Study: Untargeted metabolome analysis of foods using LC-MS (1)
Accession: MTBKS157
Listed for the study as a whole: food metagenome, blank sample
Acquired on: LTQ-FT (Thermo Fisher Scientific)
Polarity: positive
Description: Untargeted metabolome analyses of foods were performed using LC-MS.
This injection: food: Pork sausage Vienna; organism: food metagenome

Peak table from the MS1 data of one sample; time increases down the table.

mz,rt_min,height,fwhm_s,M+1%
286.144,67.01,4.2e3,25,-
843.093,67.07,1.6e4,53,-
346.164,67.07,1.3e4,37,-
1120.593,67.07,1.2e4,42,-
325.143,67.07,1.2e4,19,-
748.637,67.07,1.1e4,49,-
563.834,67.07,7.5e3,65,-
1049.586,67.14,8.3e3,48,-
387.218,67.20,7.0e3,169,-
371.207,67.27,4.6e4,28,17
747.086,67.27,1.0e4,126,-
519.210,67.27,1.0e4,52,-
613.689,67.27,7.1e3,66,-
401.195,67.33,6.3e4,31,18
532.264,67.33,4.6e4,35,30
441.187,67.33,4.0e4,31,29
967.415,67.33,1.5e4,125,-
1049.070,67.33,1.3e4,75,-
846.066,67.33,7.8e3,48,-
409.294,67.39,6.5e4,19,32
450.247,67.46,1.9e4,31,-
1122.347,67.46,8.2e3,26,-
327.270,67.46,8.1e3,42,-
1120.606,67.53,1.1e4,43,-
855.522,67.65,5.9e3,25,-
358.294,67.71,2.7e4,20,29
414.321,67.71,2.1e4,31,-
843.090,67.71,1.6e4,13,-
614.742,67.71,1.2e4,27,-
959.683,67.71,1.2e4,25,-
1049.319,67.71,1.1e4,40,-
1049.574,67.71,9.4e3,32,-
918.633,67.82,1.3e4,20,-
956.552,67.82,1.2e4,20,-
619.369,67.82,7.0e3,35,-
403.175,67.82,5.7e3,28,-
271.190,67.87,6.4e3,90,-
1048.818,67.92,1.1e4,22,-
550.385,67.92,1.0e4,99,-
655.251,67.92,8.6e3,28,-
